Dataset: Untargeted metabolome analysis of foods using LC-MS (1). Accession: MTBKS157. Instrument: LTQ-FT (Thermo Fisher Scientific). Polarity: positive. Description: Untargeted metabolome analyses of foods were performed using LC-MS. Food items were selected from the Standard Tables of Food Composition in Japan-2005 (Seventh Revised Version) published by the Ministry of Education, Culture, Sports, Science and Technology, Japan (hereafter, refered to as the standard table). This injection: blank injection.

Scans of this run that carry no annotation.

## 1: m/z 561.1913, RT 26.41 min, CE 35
#Ion m/z, Int.
497.3036, 100
519.5411, 90
556.7878, 90
507.9676, 87
548.0373, 68
543.3797, 51
544.0370, 40
482.8675, 37
445.8109, 31
368.8976, 30
523.2796, 29
533.7503, 23

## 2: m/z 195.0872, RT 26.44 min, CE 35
#Ion m/z, Int.
138.0532, 100
177.0966, 13
153.8336, 9
148.9737, 4
150.8756, 3
132.9525, 2
134.9221, 2
138.9483, 1
89.0349, 1

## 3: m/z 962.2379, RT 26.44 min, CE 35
#Ion m/z, Int.
944.1152, 100

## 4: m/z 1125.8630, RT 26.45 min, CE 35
#Ion m/z, Int.
1107.5465, 100
1083.3246, 78
1097.5143, 65
1072.9429, 56
978.9368, 53
330.1038, 34
607.8159, 28
409.9270, 22
748.2097, 22

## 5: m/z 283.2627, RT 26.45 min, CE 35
#Ion m/z, Int.
265.1639, 100
241.2073, 34
241.9985, 32
148.9901, 10
135.1814, 9
213.0821, 8
97.1037, 7
236.8751, 7
132.9957, 6
94.8590, 6
227.1654, 6
254.9661, 6
225.2706, 5
110.9734, 5

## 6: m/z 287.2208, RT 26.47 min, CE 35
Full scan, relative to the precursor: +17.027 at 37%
#Ion m/z, Int.
269.1285, 100
199.1837, 36
227.2347, 33
224.9070, 12
277.8076, 12
240.9319, 11
149.1212, 11
269.9565, 11
183.1391, 11
243.2117, 10
253.2098, 9
192.9048, 9
201.2157, 8
217.2270, 8

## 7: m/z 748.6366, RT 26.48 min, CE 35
#Ion m/z, Int.
707.0283, 100
730.9183, 79
702.1810, 77
730.2084, 60
614.7180, 57

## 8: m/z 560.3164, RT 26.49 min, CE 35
#Ion m/z, Int.
516.6053, 100
513.7967, 93
541.3793, 89
538.8328, 82
542.0259, 79
519.9323, 57
542.7513, 48
432.2787, 28
523.7846, 24
552.6041, 15

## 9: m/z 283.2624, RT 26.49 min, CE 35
#Ion m/z, Int.
265.1580, 100
247.2761, 32
254.9992, 10
149.1333, 6
213.2474, 6
238.0682, 5
227.1461, 4
239.0675, 3
205.2523, 3
135.0916, 3
197.0517, 3
268.0108, 2
187.0807, 2
176.8716, 2

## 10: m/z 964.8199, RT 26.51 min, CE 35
#Ion m/z, Int.
886.4158, 100
806.1818, 54
744.0051, 46
947.2733, 23
406.1714, 17

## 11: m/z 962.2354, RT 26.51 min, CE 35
#Ion m/z, Int.
896.8860, 100
945.0395, 93
939.6603, 61
832.3839, 18

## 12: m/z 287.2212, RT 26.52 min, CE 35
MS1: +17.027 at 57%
#Ion m/z, Int.
269.2361, 100
199.0150, 31
225.0045, 28
175.0067, 16
250.8181, 15
163.0114, 14
245.9650, 13
177.1310, 13
229.2466, 13
222.8850, 10
259.3130, 7
148.0788, 6
184.9000, 6
187.0830, 4

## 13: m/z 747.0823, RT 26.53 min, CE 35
#Ion m/z, Int.
409.1110, 100
701.0406, 56
414.6891, 51
725.3704, 18
710.3222, 12

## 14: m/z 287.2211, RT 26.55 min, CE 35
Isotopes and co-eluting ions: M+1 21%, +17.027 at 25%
#Ion m/z, Int.
269.2659, 100
199.0341, 28
222.8826, 21
225.0478, 18
246.0969, 17
253.9678, 9
175.0965, 9
188.9944, 8
177.0379, 7
270.0735, 6
139.0119, 5
271.9747, 5
243.0938, 3
154.9485, 3

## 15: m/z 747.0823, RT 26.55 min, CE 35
#Ion m/z, Int.
702.3835, 100
691.7488, 64
687.1285, 60

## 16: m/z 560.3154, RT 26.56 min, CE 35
#Ion m/z, Int.
551.2309, 100
541.6877, 94
319.9872, 56
523.6330, 18
436.7081, 15
403.6531, 14
469.8078, 13
514.2332, 10
533.7496, 10
497.1384, 10

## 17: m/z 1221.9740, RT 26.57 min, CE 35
#Ion m/z, Int.
1090.0922, 100
990.0009, 33
890.1398, 33
1091.1801, 32
878.2701, 20
766.1211, 10
879.1223, 8
1070.0592, 8
858.3004, 8
779.2935, 7
990.9198, 6
747.1142, 6
967.0975, 6
959.1719, 5

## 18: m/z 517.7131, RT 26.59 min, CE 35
#Ion m/z, Int.
499.2640, 100
509.0832, 77
477.0123, 59
481.5331, 59
488.0457, 18
480.7010, 17
461.5162, 12
482.6842, 12
457.6917, 10
500.0317, 7

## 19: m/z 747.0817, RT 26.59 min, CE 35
#Ion m/z, Int.
728.8094, 100
722.2098, 21
495.5654, 20
672.7681, 19
456.3934, 14
617.2476, 13
422.9044, 4

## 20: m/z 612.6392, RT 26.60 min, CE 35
#Ion m/z, Int.
594.1929, 100
355.0730, 50
538.7637, 33
485.2733, 27
567.8900, 17

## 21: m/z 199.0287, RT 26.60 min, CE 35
#Ion m/z, Int.
157.9564, 100
181.0968, 97
83.0301, 60
78.8974, 46
162.9994, 42
120.9258, 30
107.0892, 27
138.9301, 26
170.8914, 21
110.8919, 19
81.0461, 19
138.0885, 17
85.8715, 12
100.0208, 9

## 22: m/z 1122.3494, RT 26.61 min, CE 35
#Ion m/z, Int.
989.9624, 100
890.0488, 28
878.1215, 26
990.9683, 18
778.0306, 16
666.1794, 6
1042.2546, 6
779.1151, 5
798.0792, 5
891.0829, 5
746.3394, 4
766.1041, 4
757.8303, 3
473.0853, 3

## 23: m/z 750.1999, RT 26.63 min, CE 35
#Ion m/z, Int.
732.6271, 100
604.5143, 70
730.8693, 49

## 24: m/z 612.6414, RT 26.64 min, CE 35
#Ion m/z, Int.
594.8530, 100
373.3218, 94
565.9888, 76
423.0253, 48
486.6953, 11
498.1990, 7

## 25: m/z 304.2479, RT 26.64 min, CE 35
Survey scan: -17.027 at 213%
#Ion m/z, Int.
286.9711, 100
262.8922, 92
286.0805, 36
199.1524, 28
258.7596, 16
263.9169, 15
275.2972, 13
241.2222, 13
269.2533, 10
274.2323, 10
245.0847, 10
246.2816, 8
261.7205, 6
255.1594, 4

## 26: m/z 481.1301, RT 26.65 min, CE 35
#Ion m/z, Int.
440.0212, 100
435.0992, 39
460.5304, 37
445.1387, 32
393.1877, 32
421.7342, 31
462.7398, 26
403.6846, 23
325.2808, 17
243.2758, 16
369.1251, 11
256.9654, 5

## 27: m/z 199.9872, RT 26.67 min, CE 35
#Ion m/z, Int.
158.8481, 100
181.9689, 5
97.0069, 3
178.7894, 2
97.9899, 1
108.9905, 1

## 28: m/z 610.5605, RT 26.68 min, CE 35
#Ion m/z, Int.
568.8474, 100
593.0292, 100
356.0101, 86
569.5151, 76
599.3150, 63
355.1350, 62
475.9705, 60
592.0466, 49
593.8907, 36
596.5227, 35
503.2885, 22
267.1792, 16

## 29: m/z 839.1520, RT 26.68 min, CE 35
#Ion m/z, Int.
816.0264, 100
809.7626, 43
597.7007, 29
779.5391, 17

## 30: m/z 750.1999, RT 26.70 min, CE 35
#Ion m/z, Int.
713.5632, 100
500.2028, 79
731.9980, 71
708.7939, 37
703.1065, 24

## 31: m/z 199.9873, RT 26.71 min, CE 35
#Ion m/z, Int.
158.8711, 100
172.0361, 3
181.9650, 3
114.0251, 2
146.0891, 2
176.9133, 2
164.0970, 1
112.1086, 1
81.0225, 1
98.0239, 1
99.9477, 1

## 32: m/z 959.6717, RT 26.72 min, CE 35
#Ion m/z, Int.
657.4337, 100
932.7824, 88
902.7515, 76
266.0425, 36
870.5732, 19
801.0064, 9

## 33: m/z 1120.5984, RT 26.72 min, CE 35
#Ion m/z, Int.
1090.1206, 100
1102.4880, 68
878.3392, 64
990.1322, 50
421.7278, 47

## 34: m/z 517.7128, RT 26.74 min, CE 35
#Ion m/z, Int.
475.9808, 100
481.1520, 19
499.7582, 15
472.8200, 15
474.9752, 14
485.4184, 13
431.3231, 11
152.0016, 9
490.4966, 9
500.4475, 4

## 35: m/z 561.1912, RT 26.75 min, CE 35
#Ion m/z, Int.
520.0518, 100
515.3264, 96
283.2237, 36
543.7090, 31
444.1742, 25
543.0114, 20
517.2981, 13

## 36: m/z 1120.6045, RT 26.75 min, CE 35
#Ion m/z, Int.
848.6895, 100
878.2954, 68
989.8560, 63
1066.4293, 61
321.9250, 40
946.2402, 34
578.2135, 27
778.2198, 24
870.0533, 17
724.9159, 9
790.3301, 5

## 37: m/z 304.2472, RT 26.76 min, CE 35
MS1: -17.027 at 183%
#Ion m/z, Int.
286.8701, 100
262.8725, 61
286.1026, 49
280.8771, 18
258.2910, 17
263.8323, 15
259.1334, 12
292.2722, 11
261.9152, 10
199.2346, 9
283.3196, 6
260.8667, 3
183.2263, 3
154.0991, 2

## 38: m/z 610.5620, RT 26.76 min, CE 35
#Ion m/z, Int.
501.5101, 100
589.2652, 50
246.1138, 31
553.0637, 26
576.7216, 20
355.1166, 19
593.3348, 16
592.0013, 16
594.7838, 13
356.1847, 9
537.2167, 9

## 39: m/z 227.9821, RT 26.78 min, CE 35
#Ion m/z, Int.
186.9232, 100
209.8569, 5
191.1622, 3
207.0458, 3
95.0154, 3
202.0822, 2
83.0626, 1

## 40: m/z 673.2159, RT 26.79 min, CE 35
#Ion m/z, Int.
421.5768, 100
341.5115, 35

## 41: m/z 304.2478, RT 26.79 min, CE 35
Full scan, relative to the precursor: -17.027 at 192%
#Ion m/z, Int.
286.9471, 100
262.9891, 60
263.9059, 34
285.9022, 19
281.8428, 17
258.9727, 6
224.8380, 6
227.8800, 6
174.0089, 5
218.8465, 5
198.8853, 5
258.1616, 5
241.1262, 4
276.9564, 4

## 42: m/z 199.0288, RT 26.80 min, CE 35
#Ion m/z, Int.
163.0566, 100
157.9601, 89
95.0396, 89
181.1254, 81
96.9670, 57
82.9837, 46
135.0718, 41
124.9830, 33
100.0075, 27
128.0062, 26
120.9606, 23
122.0379, 15
109.1165, 13
106.9695, 12

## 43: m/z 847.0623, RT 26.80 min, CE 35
#Ion m/z, Int.
361.5298, 100
835.2993, 92
267.4298, 45
767.5427, 39
800.9020, 16

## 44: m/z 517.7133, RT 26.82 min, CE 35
#Ion m/z, Int.
370.7605, 100
472.5444, 92
233.1038, 78
497.0690, 77
171.1956, 58
476.7781, 46
445.2012, 34

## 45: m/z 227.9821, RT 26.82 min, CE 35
#Ion m/z, Int.
186.9165, 100
209.0874, 5
205.0335, 3
191.1603, 3
184.0554, 3
206.9819, 3
208.0751, 2
210.2216, 1

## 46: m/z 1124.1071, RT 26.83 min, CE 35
#Ion m/z, Int.
513.7654, 100
1105.1199, 55

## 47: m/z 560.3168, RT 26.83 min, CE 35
#Ion m/z, Int.
550.5061, 100
551.8935, 87
267.1193, 22

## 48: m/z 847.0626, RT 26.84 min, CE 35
#Ion m/z, Int.
803.9647, 100
826.7421, 70
295.2448, 42
712.4302, 27
828.5817, 7

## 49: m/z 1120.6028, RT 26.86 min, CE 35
#Ion m/z, Int.
1103.1364, 100
858.2310, 35
883.6322, 11

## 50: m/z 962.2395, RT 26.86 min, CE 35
#Ion m/z, Int.
935.8340, 100
897.7586, 54
563.0217, 34
932.5157, 30
958.1058, 6

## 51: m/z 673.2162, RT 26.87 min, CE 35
#Ion m/z, Int.
631.3377, 100
285.9496, 93
585.7282, 61
637.4700, 27
654.3732, 24
263.9691, 22
332.7147, 19

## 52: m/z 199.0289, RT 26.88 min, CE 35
#Ion m/z, Int.
181.1791, 100
158.0082, 99
96.9379, 59
163.0897, 38
110.9521, 24
80.9492, 21
86.1151, 19
92.9745, 17
106.9776, 17
111.9213, 14
156.1960, 13
135.0898, 12
124.0813, 10
81.8877, 10

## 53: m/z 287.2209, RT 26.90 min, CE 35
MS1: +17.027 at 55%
#Ion m/z, Int.
269.3163, 100
245.9640, 38
186.9598, 24
241.0960, 20
199.0039, 20
189.0928, 17
243.0034, 13
222.9851, 10
229.0918, 9
251.2058, 8
100.9122, 8
270.1930, 8
191.1414, 7
173.1767, 7

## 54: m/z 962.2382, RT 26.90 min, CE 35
#Ion m/z, Int.
945.0576, 100
924.7777, 38
802.0120, 22

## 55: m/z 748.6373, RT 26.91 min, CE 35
#Ion m/z, Int.
392.4305, 100
713.3023, 82

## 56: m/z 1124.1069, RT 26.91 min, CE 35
#Ion m/z, Int.
348.8974, 100
892.0116, 63

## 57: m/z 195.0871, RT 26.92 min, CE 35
#Ion m/z, Int.
138.0216, 100
177.0508, 23
132.9122, 9
153.8587, 8
151.1275, 5
149.1396, 4
139.0251, 3
128.8483, 3
166.9898, 2

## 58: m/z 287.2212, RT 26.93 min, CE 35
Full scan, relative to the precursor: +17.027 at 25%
#Ion m/z, Int.
269.0617, 100
175.0682, 52
224.8772, 42
201.1027, 36
244.8875, 21
171.0590, 15
189.0728, 13
223.1069, 13
251.1409, 12
259.2969, 12
243.1591, 12
215.0875, 11
204.9832, 11
173.1772, 10

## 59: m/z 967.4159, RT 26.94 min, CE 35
#Ion m/z, Int.
920.5221, 100
902.4507, 65
630.0353, 37
840.7388, 19
891.6539, 18
949.1048, 15

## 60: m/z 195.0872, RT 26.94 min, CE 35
#Ion m/z, Int.
138.0214, 100
177.0524, 27
132.9402, 13
151.1704, 9
89.0233, 8
183.2157, 6
153.9865, 6
152.9354, 3
139.1272, 3
171.9368, 3
163.0163, 2
149.0136, 2
181.9535, 2
157.1459, 2

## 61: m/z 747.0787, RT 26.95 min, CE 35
#Ion m/z, Int.
690.8775, 100
710.9979, 79
694.3769, 63
708.1710, 24
587.8229, 22
728.7925, 22
609.2562, 18

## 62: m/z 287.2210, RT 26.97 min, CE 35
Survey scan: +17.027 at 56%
#Ion m/z, Int.
269.1420, 100
229.1130, 51
175.0005, 32
198.8830, 27
185.1852, 20
172.9286, 14
222.9156, 13
107.1458, 12
161.0062, 12
177.0692, 9
123.9909, 9
231.1916, 7
197.1412, 7
217.1248, 7

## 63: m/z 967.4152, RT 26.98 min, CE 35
#Ion m/z, Int.
888.7362, 100
948.7654, 74
279.9434, 51
930.9883, 34

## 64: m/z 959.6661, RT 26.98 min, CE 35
#Ion m/z, Int.
941.1365, 100
941.9631, 84
900.5167, 72
893.8740, 34
581.0917, 26

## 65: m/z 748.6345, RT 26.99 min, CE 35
#Ion m/z, Int.
730.4571, 100
740.6579, 20
734.6447, 13
690.8260, 12
668.7111, 10

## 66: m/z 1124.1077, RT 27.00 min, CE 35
#Ion m/z, Int.
1124.0925, 100
891.1538, 80
768.0895, 56
892.5120, 24
787.3096, 17

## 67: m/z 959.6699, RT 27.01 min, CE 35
#Ion m/z, Int.
662.1349, 100
830.8649, 56
852.8069, 48
418.8113, 8

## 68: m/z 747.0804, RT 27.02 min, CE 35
#Ion m/z, Int.
732.1248, 100
728.8177, 53
708.6802, 35

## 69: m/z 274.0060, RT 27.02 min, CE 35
#Ion m/z, Int.
233.0086, 100
255.1140, 70
203.2297, 51
229.1522, 48
256.1714, 47
187.0542, 34
230.0325, 33
190.2332, 31
243.2149, 31
257.0326, 29
217.0607, 22
204.0164, 21
177.1817, 18
210.8994, 18

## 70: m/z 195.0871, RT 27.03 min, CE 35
#Ion m/z, Int.
137.9575, 100
176.9844, 29
133.0248, 24
88.9536, 15
151.1233, 10
167.1730, 4
139.1215, 3
154.0476, 3
152.0423, 2
163.0977, 2
159.0726, 1

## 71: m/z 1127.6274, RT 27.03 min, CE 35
#Ion m/z, Int.
831.6479, 100
1036.8326, 92
427.9662, 8

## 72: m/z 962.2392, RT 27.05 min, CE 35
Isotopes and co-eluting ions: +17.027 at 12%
#Ion m/z, Int.
466.6699, 100
943.8067, 98
942.6838, 94
555.7318, 19
642.5485, 17
717.1812, 15
620.0671, 15
849.4125, 11

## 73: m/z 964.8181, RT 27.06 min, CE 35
#Ion m/z, Int.
876.2251, 100
514.0323, 51
589.7318, 49
445.7822, 25

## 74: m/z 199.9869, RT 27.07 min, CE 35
#Ion m/z, Int.
158.9078, 100
182.0638, 4
143.0953, 3
92.9470, 3
97.8802, 2
107.0780, 2
176.9242, 2
116.1572, 2
183.0777, 1
140.1015, 1
165.1583, 1

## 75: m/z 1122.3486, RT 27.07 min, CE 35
#Ion m/z, Int.
990.1312, 100
890.1355, 41
878.0472, 21
778.0973, 13
891.2421, 10
970.1317, 8
870.2153, 7
767.2440, 7
1095.4768, 5
879.2849, 4
572.5116, 4
429.9740, 2
848.6063, 2
991.1963, 1

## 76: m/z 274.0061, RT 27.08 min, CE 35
#Ion m/z, Int.
256.1478, 100
255.1679, 65
191.1532, 39
232.9700, 38
254.2828, 29
229.1842, 25
146.9890, 24
259.9276, 18
217.1801, 17
215.1913, 15
163.0218, 15
144.0031, 15
159.2024, 12
223.9422, 11

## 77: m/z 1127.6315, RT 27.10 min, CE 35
#Ion m/z, Int.
1083.8806, 100
678.3569, 81

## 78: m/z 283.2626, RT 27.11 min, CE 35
#Ion m/z, Int.
265.0932, 100
247.2663, 50
241.1367, 49
213.1783, 23
242.0483, 22
185.1656, 8
223.1091, 5
273.9721, 5
95.0979, 5
239.2074, 4
125.0303, 4
199.2095, 4
227.1806, 4
135.1418, 3

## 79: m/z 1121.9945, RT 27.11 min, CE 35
#Ion m/z, Int.
990.1272, 100
878.1027, 24
890.0681, 20
766.3239, 11
869.9979, 10
838.3710, 8
678.2331, 7
552.9618, 7
791.2116, 6
991.1483, 6
513.7526, 5
502.0598, 4
777.7920, 4
747.1405, 3

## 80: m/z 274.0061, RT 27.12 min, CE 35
#Ion m/z, Int.
255.2258, 100
204.0975, 93
228.1781, 85
232.9855, 82
191.0150, 78
230.0812, 55
201.0664, 46
135.0978, 42
177.0264, 38
163.0836, 32
174.9503, 31
217.2318, 28
227.0277, 27
199.1934, 26

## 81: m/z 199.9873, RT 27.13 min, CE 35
#Ion m/z, Int.
158.9167, 100
182.0898, 6
94.9965, 2
163.8954, 1
96.0103, 1
178.9937, 1

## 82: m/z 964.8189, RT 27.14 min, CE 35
#Ion m/z, Int.
943.5823, 100
268.7673, 57

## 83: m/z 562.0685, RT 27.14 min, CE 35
#Ion m/z, Int.
520.9227, 100
291.0226, 87
543.9916, 72
515.7081, 72
503.3611, 68
356.7910, 56
526.2863, 52
344.9384, 27
497.7010, 24
543.2390, 19
176.8043, 15

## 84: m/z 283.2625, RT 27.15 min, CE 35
#Ion m/z, Int.
265.2123, 100
241.1361, 40
247.1931, 39
241.9302, 20
255.1351, 13
177.1746, 9
239.0105, 7
149.1942, 7
132.9733, 6
171.1013, 6
164.9711, 5
267.0231, 4
134.9778, 4
109.0710, 3

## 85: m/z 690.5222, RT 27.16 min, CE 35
#Ion m/z, Int.
624.1923, 100
655.0632, 98
673.0825, 67
637.8137, 57

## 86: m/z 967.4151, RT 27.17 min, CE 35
#Ion m/z, Int.
948.3809, 100
920.9086, 61
578.9222, 36

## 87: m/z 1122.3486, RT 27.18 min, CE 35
#Ion m/z, Int.
990.1511, 100
890.1168, 52
878.1602, 41
778.0792, 26
879.0520, 20
990.9338, 17
991.5475, 8
679.0682, 7
879.9047, 6
971.1617, 6
1090.4861, 4
850.0793, 4
758.4467, 4
665.8831, 3

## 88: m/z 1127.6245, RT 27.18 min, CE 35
#Ion m/z, Int.
869.1479, 100
961.1630, 12

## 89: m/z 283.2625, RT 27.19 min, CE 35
#Ion m/z, Int.
265.2998, 100
241.0475, 67
247.2366, 34
241.8556, 31
213.2526, 21
177.0870, 13
239.2169, 12
255.1662, 12
108.9979, 10
155.1008, 10
179.1272, 8
150.8332, 7
236.9385, 7
95.0587, 7

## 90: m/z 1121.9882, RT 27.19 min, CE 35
#Ion m/z, Int.
990.1307, 100
878.1459, 38
890.2394, 32
991.1700, 21
777.9612, 8
790.8997, 8
879.3601, 6
766.2493, 5
1109.0115, 5
898.0840, 4
343.1568, 4
891.0822, 4
757.7046, 4
858.2230, 3

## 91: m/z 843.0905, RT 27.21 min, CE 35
#Ion m/z, Int.
814.9912, 100
824.3530, 59
335.0616, 17
681.4387, 8
707.5454, 5
